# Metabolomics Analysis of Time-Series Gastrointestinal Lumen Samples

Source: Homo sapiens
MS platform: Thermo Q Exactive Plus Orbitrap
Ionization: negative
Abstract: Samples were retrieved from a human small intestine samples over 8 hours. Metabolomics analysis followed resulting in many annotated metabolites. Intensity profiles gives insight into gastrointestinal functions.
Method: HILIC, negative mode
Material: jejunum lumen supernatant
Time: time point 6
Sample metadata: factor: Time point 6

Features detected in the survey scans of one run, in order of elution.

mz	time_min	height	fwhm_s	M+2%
281.087	8.21	1.2e5	6	-
135.028	8.21	1.2e5	4	-
395.118	8.21	1.1e5	4	-
245.066	8.21	1.0e5	4	-
251.076	8.21	9.5e4	7	-
235.075	8.21	9.1e4	2	-
279.071	8.21	8.3e4	8	-
129.018	8.22	5.7e5	6	-
377.084	8.22	5.2e5	4	-
85.028	8.22	5.1e5	6	-
172.956	8.22	4.9e5	4	-
92.064	8.22	4.0e5	2	-
307.066	8.22	3.9e5	5	2
87.007	8.22	3.9e5	6	-
101.023	8.22	3.8e5	5	-
100.932	8.22	3.5e5	5	-
227.076	8.22	3.3e5	3	-
113.023	8.22	3.1e5	8	-
341.108	8.22	3.1e5	3	-
305.050	8.22	2.6e5	4	-
278.998	8.22	2.5e5	3	-
277.992	8.22	2.5e5	3	-
387.113	8.22	2.5e5	3	-
229.936	8.22	2.4e5	4	-
71.012	8.22	2.4e5	6	-
99.007	8.22	2.2e5	5	-
293.087	8.22	2.0e5	5	-
258.145	8.22	1.9e5	2	-
205.034	8.22	1.8e5	7	-
142.997	8.22	1.8e5	5	-
140.984	8.22	1.8e5	3	-
281.113	8.22	1.8e5	2	-
233.066	8.22	1.7e5	4	-
131.033	8.22	1.7e5	9	-
309.118	8.22	1.7e5	2	-
187.023	8.22	1.7e5	3	-
141.018	8.22	1.6e5	4	-
154.997	8.22	1.5e5	3	-
189.039	8.22	1.5e5	5	-
160.060	8.22	1.5e5	4	-
188.940	8.22	1.4e5	4	-
263.076	8.22	1.2e5	4	-
218.962	8.22	1.2e5	4	-
133.049	8.22	1.2e5	6	-
217.029	8.22	1.2e5	17	-
175.023	8.22	1.1e5	5	-
335.061	8.22	1.1e5	21	-
221.065	8.22	1.0e5	4	-
145.013	8.22	9.9e4	4	-
269.087	8.22	9.3e4	5	-
117.018	8.22	8.5e4	5	-
357.103	8.22	7.9e4	3	-
125.023	8.22	7.6e4	5	-
169.013	8.22	7.6e4	4	-
94.979	8.22	7.3e4	11	-
185.946	8.22	7.1e4	7	-
245.029	8.23	5.9e5	6	-
61.987	8.23	2.1e5	3	-
335.074	8.23	1.8e5	3	-
267.083	8.23	9.2e4	2	-
359.192	8.23	8.4e4	3	-
105.018	8.23	7.9e4	5	-
271.090	8.23	7.6e4	3	-
133.013	8.23	4.6e5	4	-
215.032	8.23	3.6e5	17	-
316.947	8.23	1.6e5	4	-
274.140	8.23	1.1e5	3	-
208.933	8.23	8.9e4	17	-
219.013	8.23	7.9e4	6	-
329.063	8.23	7.3e4	8	-
230.114	8.24	3.2e5	3	-
305.063	8.24	7.4e4	7	-
313.032	8.24	7.2e4	16	-
299.918	8.24	7.2e4	28	-
349.089	8.25	5.7e5	3	29
359.118	8.25	3.6e5	3	-
313.113	8.25	2.6e5	3	-
331.043	8.25	1.6e5	10	36
101.023	8.27	2.0e5	3	-
245.113	8.27	2.1e5	3	-
133.013	8.28	2.7e5	4	-
373.172	8.28	1.7e5	3	-
75.007	8.28	1.5e5	3	-
61.987	8.28	1.4e5	3	-
365.069	8.29	3.1e5	3	-
242.077	8.29	3.0e5	2	-
318.166	8.29	1.1e5	3	-
331.161	8.29	7.7e4	3	-
149.044	8.30	3.5e5	2	-
78.957	8.30	9.7e4	2	-
243.050	8.30	7.1e4	3	-
132.866	8.31	3.2e5	5	-
110.984	8.31	2.3e5	2	-
302.072	8.31	1.6e5	3	-
71.012	8.31	1.6e5	16	-
304.078	8.31	1.1e5	3	-
353.069	8.32	9.1e4	3	-
324.093	8.32	8.2e4	3	-
100.932	8.33	2.5e5	5	-
75.007	8.33	1.6e5	1	-
